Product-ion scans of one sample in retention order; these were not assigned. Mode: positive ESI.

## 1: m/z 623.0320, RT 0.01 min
strong (>30%): 477.984 540.003 558.014 623.032
medium (5-30%): 331.940 351.947 393.960 413.967 415.963 455.980 475.988 541.005
weak (<5%): 289.923 457.977

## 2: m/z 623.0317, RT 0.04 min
strong (>30%): 477.982 540.004 623.032
medium (5-30%): 331.940 351.947 393.960 413.969 415.964 455.982 475.988 541.005 558.014
weak (<5%): 289.925 353.943

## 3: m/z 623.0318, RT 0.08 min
strong (>30%): 477.984 540.004 623.032
medium (5-30%): 289.925 331.938 351.947 393.961 413.968 415.964 455.982 457.978 475.988 541.007 558.014

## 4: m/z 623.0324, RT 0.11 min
strong (>30%): 477.984 540.003 558.014 623.032
medium (5-30%): 289.925 331.939 351.948 393.961 413.968 415.963 455.981 475.989 541.007
weak (<5%): 457.976

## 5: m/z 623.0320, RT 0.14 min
strong (>30%): 477.983 540.003 558.015 623.032
medium (5-30%): 289.924 331.938 351.948 393.960 413.968 415.965 455.980 475.987 541.006
weak (<5%): 353.943

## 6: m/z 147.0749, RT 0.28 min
strong (>30%): 83.991 84.027
medium (5-30%): 85.030 94.959 116.865 134.879
weak (<5%): 60.951 72.880 73.968 85.950 90.896 102.007 117.929 118.883

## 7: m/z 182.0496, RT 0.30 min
strong (>30%): 91.003 94.999 119.005 123.001 136.035
medium (5-30%): 92.007 107.002 118.021 120.009 123.948 134.879 137.039 147.006 152.894

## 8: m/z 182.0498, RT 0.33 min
strong (>30%): 91.003 94.999 119.005 123.001 136.035
medium (5-30%): 92.006 107.002 118.021 120.010 123.948 134.879 137.039 147.008 152.893

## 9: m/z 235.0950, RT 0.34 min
strong (>30%): 110.025 235.095
medium (5-30%): 70.006 81.998 92.994 98.926 116.941 128.945 132.918 146.022 150.931 154.037 162.068 217.081

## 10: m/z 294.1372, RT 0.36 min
strong (>30%): 212.101 230.114 258.112
medium (5-30%): 86.044 86.979 87.987 111.993 128.065 132.061 143.019 161.033 210.086 231.119 276.126

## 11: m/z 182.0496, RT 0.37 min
strong (>30%): 91.003 116.864 119.005 123.000 123.949 134.879 136.037 152.894
medium (5-30%): 90.896 94.999 140.974 150.914 167.919 168.927

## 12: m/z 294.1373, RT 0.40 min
strong (>30%): 212.101 230.114 258.113
medium (5-30%): 86.044 86.980 87.987 98.926 128.065 136.036 143.019 161.033 210.086 231.116 276.124

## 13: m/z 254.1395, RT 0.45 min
strong (>30%): 195.083
medium (5-30%): 98.011 98.926 116.941 125.028 167.084 196.087 254.140
weak (<5%): 70.007 134.956 168.087 176.957 194.100 194.970

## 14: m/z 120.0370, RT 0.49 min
strong (>30%): 91.002 103.006
medium (5-30%): 76.984 101.997 104.998 118.022 120.037
weak (<5%): 64.978 79.995 94.959 95.001 95.950 104.009 106.000

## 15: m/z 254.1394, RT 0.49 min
strong (>30%): 98.926 167.084 195.083
medium (5-30%): 98.011 116.941 125.028 132.918 134.956 150.931 176.956 194.099 194.971 196.086 254.140

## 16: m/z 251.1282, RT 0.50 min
strong (>30%): 110.025 125.027 132.918 148.935 167.085 195.084
medium (5-30%): 98.926 116.941 150.931 166.026 178.103 192.931 210.944 251.128

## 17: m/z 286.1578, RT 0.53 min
strong (>30%): 116.026 211.081
medium (5-30%): 70.007 72.023 143.080 181.065 187.078 229.075
weak (<5%): 110.024 117.029 129.061 136.033 152.911 163.052

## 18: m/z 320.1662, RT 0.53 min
strong (>30%): 86.044 173.095
medium (5-30%): 72.024 83.992 101.902 127.045 128.065 143.080 174.097 179.995 197.944 198.963 215.957 261.100

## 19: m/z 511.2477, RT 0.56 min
strong (>30%): 127.044 155.045 187.076 357.166 511.246
medium (5-30%): 70.008 128.048 156.046 228.071 244.109 250.096 268.108 325.136 454.223

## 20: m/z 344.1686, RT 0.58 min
strong (>30%): 72.023 116.026 201.095 227.079
medium (5-30%): 70.007 83.991 84.028 102.006 129.060 181.065 209.065 228.081 229.093
weak (<5%): 156.065

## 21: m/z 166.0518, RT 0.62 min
strong (>30%): 103.005 120.037
medium (5-30%): 70.007 79.000 85.951 91.003 93.019 94.957 99.952 100.960 104.996 107.969 121.039 166.052

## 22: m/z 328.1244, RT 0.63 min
strong (>30%): 116.026 127.044 132.040 141.064 169.064 186.093 192.932 210.945 264.103
medium (5-30%): 72.023 120.037 148.933 150.931 251.951

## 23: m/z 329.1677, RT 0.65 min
strong (>30%): 116.026 127.044 141.063 186.093 192.932 210.944 251.953
medium (5-30%): 98.926 132.916 149.022 150.930 169.063 264.101 292.099

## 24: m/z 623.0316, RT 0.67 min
strong (>30%): 477.984 540.003 558.013 623.032
medium (5-30%): 289.924 331.941 351.945 393.960 413.968 415.964 455.979 457.976 475.989 541.005

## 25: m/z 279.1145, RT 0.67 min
strong (>30%): 136.036
medium (5-30%): 70.007 91.003 98.926 116.026 116.942 119.005 120.037 134.957 137.038
weak (<5%): 132.025 147.006 176.958 194.971

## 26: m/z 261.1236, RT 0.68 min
strong (>30%): 83.991 86.044 98.926 116.942 156.992 167.948 182.975 185.962 200.988
medium (5-30%): 102.007 132.061 134.957 138.978 197.101

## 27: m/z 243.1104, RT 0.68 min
strong (>30%): 98.927 116.941 182.975 185.963 200.990
medium (5-30%): 86.043 102.920 120.036 134.954 138.975 143.077 156.991 167.948 180.991

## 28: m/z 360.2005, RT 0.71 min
strong (>30%): 86.044 148.023 185.135
medium (5-30%): 72.023 86.007 87.047 130.009 143.043 143.078 145.060 163.040 171.043 213.132 247.106

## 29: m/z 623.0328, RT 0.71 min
strong (>30%): 540.003 623.032
medium (5-30%): 331.940 351.946 393.962 413.969 415.964 455.982 475.987 477.983 541.006 558.016
weak (<5%): 289.926 457.975

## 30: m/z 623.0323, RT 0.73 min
strong (>30%): 477.984 540.003 558.014 623.032
medium (5-30%): 289.925 331.940 351.947 393.961 413.969 415.964 455.981 475.988 541.008
weak (<5%): 353.943

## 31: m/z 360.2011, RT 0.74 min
strong (>30%): 86.043 148.023 185.135 247.107
medium (5-30%): 70.007 72.024 87.047 129.062 141.061 143.079 171.041 213.135 221.063 242.091

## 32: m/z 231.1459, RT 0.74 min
strong (>30%): 70.007 86.043 132.919 150.932
medium (5-30%): 69.012 72.023 84.028 87.047 90.895 142.915 148.932 149.925 166.948 208.948

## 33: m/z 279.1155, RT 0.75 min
strong (>30%): 98.926 116.942 134.956 136.035
medium (5-30%): 70.008 91.003 116.025 119.005 120.036 132.024 137.038 152.971 176.966 194.972

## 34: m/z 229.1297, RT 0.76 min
strong (>30%): 70.007 86.043
medium (5-30%): 84.987 113.060 141.062 150.935 214.997
weak (<5%): 67.991 69.012 74.874 81.997 84.027 110.023 116.024

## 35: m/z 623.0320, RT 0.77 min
strong (>30%): 477.984 540.003 558.015 623.032
medium (5-30%): 331.939 351.947 393.960 413.969 415.964 455.981 475.988 541.004
weak (<5%): 478.982 559.015

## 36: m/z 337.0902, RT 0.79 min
strong (>30%): 101.901 179.932 197.946 215.958
medium (5-30%): 83.991 98.926 119.917 120.037 137.931 194.970 198.953 217.957 257.957 286.135

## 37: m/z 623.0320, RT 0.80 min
strong (>30%): 540.004 623.032
medium (5-30%): 331.942 351.948 393.960 413.968 415.964 455.980 475.989 477.984 541.004 558.015
weak (<5%): 289.924 353.942

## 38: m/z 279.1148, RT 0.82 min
strong (>30%): 98.926 116.941 134.956 136.034 146.022 188.040
medium (5-30%): 91.003 116.025 118.021 119.005 144.042 170.027 176.956 194.972

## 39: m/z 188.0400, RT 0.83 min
strong (>30%): 115.009 118.021 143.034 144.041 146.022
medium (5-30%): 91.003 116.014 117.013 119.024 142.026 170.026
weak (<5%): 132.040 145.046 155.023

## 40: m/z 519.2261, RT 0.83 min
strong (>30%): 188.040 197.099 215.113 241.059 243.111 259.072
medium (5-30%): 83.991 102.007 130.009 148.023 205.069 216.115 260.075 277.086

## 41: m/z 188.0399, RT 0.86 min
strong (>30%): 115.009 117.014 118.021 143.034 144.040 146.022
medium (5-30%): 91.003 103.006 116.014 119.024 138.980 142.026 155.027 170.026

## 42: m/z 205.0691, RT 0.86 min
strong (>30%): 118.021 143.034 144.042 146.022
medium (5-30%): 91.003 115.010 117.014 130.024 132.039 142.026 147.025 159.055 170.026 188.039

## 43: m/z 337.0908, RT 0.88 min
strong (>30%): 101.902 179.932 197.945 215.958
medium (5-30%): 98.926 116.943 119.916 137.931 194.971 198.949 199.943 217.953 257.958 292.970

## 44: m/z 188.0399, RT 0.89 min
strong (>30%): 91.003 115.009 118.022 142.026 143.034 146.022
medium (5-30%): 117.013 119.022 120.963 128.008 138.981 144.039 170.025 180.999

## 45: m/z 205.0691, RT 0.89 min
strong (>30%): 118.021 132.039 143.034 144.042 146.022
medium (5-30%): 115.009 117.014 119.023 130.024 142.027 145.943 159.056 170.026 188.039

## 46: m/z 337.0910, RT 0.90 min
strong (>30%): 101.902 179.932 197.946 215.958
medium (5-30%): 83.991 98.927 119.916 137.931 155.946 194.972 198.955 257.957 292.968 337.090

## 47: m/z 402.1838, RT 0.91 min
strong (>30%): 70.008 84.028 102.007 129.060 130.009 148.022 217.055 235.068 245.054 373.161
medium (5-30%): 83.992 240.112 332.132 356.133

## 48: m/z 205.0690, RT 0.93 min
strong (>30%): 118.021 132.040 143.034 144.042 146.022
medium (5-30%): 115.009 117.015 119.026 130.023 142.026 147.025 159.057 170.026 188.041

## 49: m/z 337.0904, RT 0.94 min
strong (>30%): 101.901 179.932 197.944 215.958
medium (5-30%): 98.927 119.917 137.931 155.945 257.958 292.969
weak (<5%): 176.957 199.946 217.957 274.950

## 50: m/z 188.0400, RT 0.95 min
strong (>30%): 115.009 117.013 118.021 143.034 144.041 146.022
medium (5-30%): 91.002 119.022 120.964 138.979 142.025 147.026 170.027 188.036

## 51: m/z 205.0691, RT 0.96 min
strong (>30%): 118.021 132.040 142.025 143.034 144.042 146.022
medium (5-30%): 91.003 115.009 117.014 130.023 159.057 160.967 170.027 188.041

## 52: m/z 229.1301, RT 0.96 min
strong (>30%): 70.007 86.044 116.025
medium (5-30%): 84.026 116.944 132.919 141.061 148.935 152.902 168.885 186.899

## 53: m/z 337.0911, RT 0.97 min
strong (>30%): 101.902 179.932 197.946 215.959
medium (5-30%): 98.926 116.939 119.916 129.062 137.930 198.955 199.942 257.955 274.955 292.969

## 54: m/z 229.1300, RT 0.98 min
strong (>30%): 70.007 86.043 116.026
medium (5-30%): 74.873 132.916 150.930 204.917
weak (<5%): 72.025 84.027 98.932 152.909 203.913 215.005

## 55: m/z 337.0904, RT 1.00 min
strong (>30%): 101.901 179.931 197.945 215.958
medium (5-30%): 98.927 116.942 119.917 136.035 137.930 198.959 199.944 257.956 274.958 292.966

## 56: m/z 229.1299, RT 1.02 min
strong (>30%): 70.007 86.044 116.026
medium (5-30%): 72.024 83.991
weak (<5%): 69.013 71.016 98.051 130.920 132.920 152.907 153.856 170.889 186.897

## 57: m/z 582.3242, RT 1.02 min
strong (>30%): 129.060 215.112 582.324
medium (5-30%): 84.027 130.064 216.116 240.110 343.221 351.155 368.181 465.240
weak (<5%): 70.008 195.049 240.075

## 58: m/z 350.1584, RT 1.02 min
strong (>30%): 136.035
medium (5-30%): 70.007 116.026 137.039 207.085
weak (<5%): 119.006 134.879 150.914 168.926 183.917 185.935 192.930 208.092 210.947

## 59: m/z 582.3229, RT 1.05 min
strong (>30%): 129.061 215.112 582.323
medium (5-30%): 84.027 130.067 216.116 240.112 343.221 351.153 368.180
weak (<5%): 226.093 226.130 465.234 564.320

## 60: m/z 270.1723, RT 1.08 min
strong (>30%): 183.118 210.945 211.116
medium (5-30%): 98.011 138.088 141.063 148.933 150.930 166.948 186.900 192.933 195.058 212.121 270.172

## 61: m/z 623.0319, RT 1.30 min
strong (>30%): 477.984 540.003 558.015 623.032
medium (5-30%): 289.926 331.938 351.947 393.961 413.968 415.963 455.981 475.989 541.005
weak (<5%): 457.975

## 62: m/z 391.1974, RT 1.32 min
strong (>30%): 230.115
medium (5-30%): 86.043 129.061 148.985 149.022 164.072 212.103 229.132 231.119 248.129 255.149 307.149 337.167 355.175

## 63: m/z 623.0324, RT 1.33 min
strong (>30%): 477.983 540.003 623.032
medium (5-30%): 331.939 351.948 393.963 413.968 415.964 455.981 475.988 541.005 558.014
weak (<5%): 289.924 395.954

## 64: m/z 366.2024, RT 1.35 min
strong (>30%): 110.025 178.102 223.130
medium (5-30%): 84.028 92.992 170.926 172.066 206.100 224.136 251.129 259.068 285.063 303.071 322.088

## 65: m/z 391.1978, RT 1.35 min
strong (>30%): 230.114
medium (5-30%): 86.045 116.025 148.985 149.021 164.073 212.100 214.116 231.119 248.126 292.972 307.149 308.154 355.173

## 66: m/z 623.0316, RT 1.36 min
strong (>30%): 477.983 540.003 623.032
medium (5-30%): 289.924 331.939 393.959 413.967 415.964 455.982 475.987 541.004 558.014
weak (<5%): 351.946 353.941

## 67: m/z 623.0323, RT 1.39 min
strong (>30%): 477.984 540.004 623.031
medium (5-30%): 289.925 331.940 351.948 393.960 413.967 415.964 455.980 475.989 541.005 558.014
weak (<5%): 457.975

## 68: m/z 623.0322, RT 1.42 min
strong (>30%): 477.985 540.003 623.033
medium (5-30%): 289.925 331.940 351.946 393.961 413.969 415.964 455.980 475.988 541.006 558.013
weak (<5%): 457.977

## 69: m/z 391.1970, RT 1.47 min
strong (>30%): 230.114
medium (5-30%): 116.026 148.984 149.022 164.070 170.081 212.102 229.130 231.116 244.149 292.969 307.149 355.174 356.175

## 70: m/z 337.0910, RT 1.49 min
strong (>30%): 101.902 179.932 197.945 215.959
medium (5-30%): 98.925 116.941 119.915 176.954 182.919 199.944 256.942 274.953 292.968 337.089

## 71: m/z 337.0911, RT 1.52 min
strong (>30%): 101.901 179.931 197.946 215.957
medium (5-30%): 98.927 116.940 119.915 194.972 199.942 216.963 234.937 256.942 292.968 337.091

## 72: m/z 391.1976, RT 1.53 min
strong (>30%): 230.114 307.151 355.171
medium (5-30%): 116.024 128.066 148.986 149.024 164.073 170.050 212.098 229.129 231.117 292.971 373.189

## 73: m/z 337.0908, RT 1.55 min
strong (>30%): 101.902 179.933 197.945 215.959 292.970
medium (5-30%): 98.926 116.939 119.916 134.956 137.931 155.947 256.944 274.957 337.092

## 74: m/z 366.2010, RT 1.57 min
strong (>30%): 110.025 178.102 223.130 251.129
medium (5-30%): 86.045 95.012 111.027 116.025 130.045 138.026 206.097 224.138 228.923 343.081

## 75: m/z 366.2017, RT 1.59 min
strong (>30%): 110.025 178.101 223.130
medium (5-30%): 83.992 92.995 116.026 138.025 179.108 206.102 224.131 229.131 251.130 287.919 325.074

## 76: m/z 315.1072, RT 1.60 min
strong (>30%): 149.022 176.958
medium (5-30%): 98.925 104.985 116.942 134.955 150.025 194.971 212.984 292.969
weak (<5%): 101.901 152.972 197.946 215.957

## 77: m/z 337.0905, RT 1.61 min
strong (>30%): 101.902 179.932 197.946 215.958 337.090
medium (5-30%): 98.926 110.024 116.942 119.919 137.932 198.949 257.955 274.956 292.965

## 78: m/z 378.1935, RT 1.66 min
strong (>30%): 116.026 136.036
medium (5-30%): 70.007 104.985 122.026 137.037 235.121 256.941 274.953 279.119 292.968
weak (<5%): 129.060 149.022 156.000

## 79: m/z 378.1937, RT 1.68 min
strong (>30%): 136.035
medium (5-30%): 116.026 137.037 235.122 274.961 279.116 292.967
weak (<5%): 70.007 72.024 122.028 149.023 219.087 252.947 263.129

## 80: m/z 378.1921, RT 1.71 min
strong (>30%): 136.036
medium (5-30%): 116.026 137.038 235.120
weak (<5%): 70.006 72.025 104.984 119.004 120.039 122.026 149.022 256.945 274.954 292.969

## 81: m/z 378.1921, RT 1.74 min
strong (>30%): 136.035
medium (5-30%): 72.025 116.026 137.039 235.121 292.970
weak (<5%): 70.007 119.005 122.028 149.022 169.101 263.124 274.955 279.117

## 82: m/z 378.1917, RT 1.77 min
strong (>30%): 136.035
medium (5-30%): 116.026 137.038 235.120
weak (<5%): 70.008 72.024 119.005 120.037 122.026 221.077 234.933 274.955 279.117 292.969

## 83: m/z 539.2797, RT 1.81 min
strong (>30%): 127.044 155.046 215.114 385.198 539.280
medium (5-30%): 70.008 128.046 171.044 228.072 268.111 325.137 326.139 386.200 482.257

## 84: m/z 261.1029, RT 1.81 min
strong (>30%): 98.926 116.941
medium (5-30%): 107.002 134.956 136.035 152.970 154.038 155.047 176.976 185.965 194.987 200.990
weak (<5%): 98.010 182.977

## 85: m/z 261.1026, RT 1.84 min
strong (>30%): 98.926 116.942
medium (5-30%): 91.003 107.002 134.956 136.036 152.970 154.037 155.045 158.961 182.976 185.964 194.988 200.989

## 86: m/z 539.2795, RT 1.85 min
strong (>30%): 127.044 155.046 215.112 385.196 539.280
medium (5-30%): 128.048 156.047 171.040 250.094 268.109 325.135 482.251 483.259 521.267

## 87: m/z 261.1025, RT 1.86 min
strong (>30%): 98.926 116.942
medium (5-30%): 107.002 119.005 134.956 136.036 152.970 154.036 158.962 176.974 182.977 185.962 194.990 200.989

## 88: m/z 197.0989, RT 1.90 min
strong (>30%): 98.926 132.918 138.026 150.932
medium (5-30%): 72.881 90.896 110.025 116.941 122.999 134.955 142.915 154.036 168.946 195.058

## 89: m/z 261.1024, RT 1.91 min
strong (>30%): 98.926 116.941
medium (5-30%): 134.957 136.036 152.969 158.961 176.975 182.973 194.988 200.988
weak (<5%): 70.007 102.920 185.963 218.966

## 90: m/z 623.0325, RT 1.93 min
strong (>30%): 540.004 623.032
medium (5-30%): 331.938 351.946 393.961 413.967 415.963 455.980 475.988 477.984 541.006 558.014
weak (<5%): 289.924 353.944

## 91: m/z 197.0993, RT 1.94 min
strong (>30%): 98.926 132.917 138.027 150.931
medium (5-30%): 70.901 90.896 116.941 124.071 134.956 142.914 154.037 155.937 195.059 197.100

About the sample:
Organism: Bacteroides vulgatus
Acquired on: impact HD
Study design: Human gut bacteria were grown anaerobically in diluted BHI supplemented with coffee extract or a chemical mixture to study microbial biotransformation. Cultures of four species are compared with uninoculated medium controls and unsupplemented cultures.
This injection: strain: ATCC 8482; medium: diluted BHI; treatment: chemical mixture; time: 48 h; extract: 50% methanol-water; setting: anaerobic
Dataset: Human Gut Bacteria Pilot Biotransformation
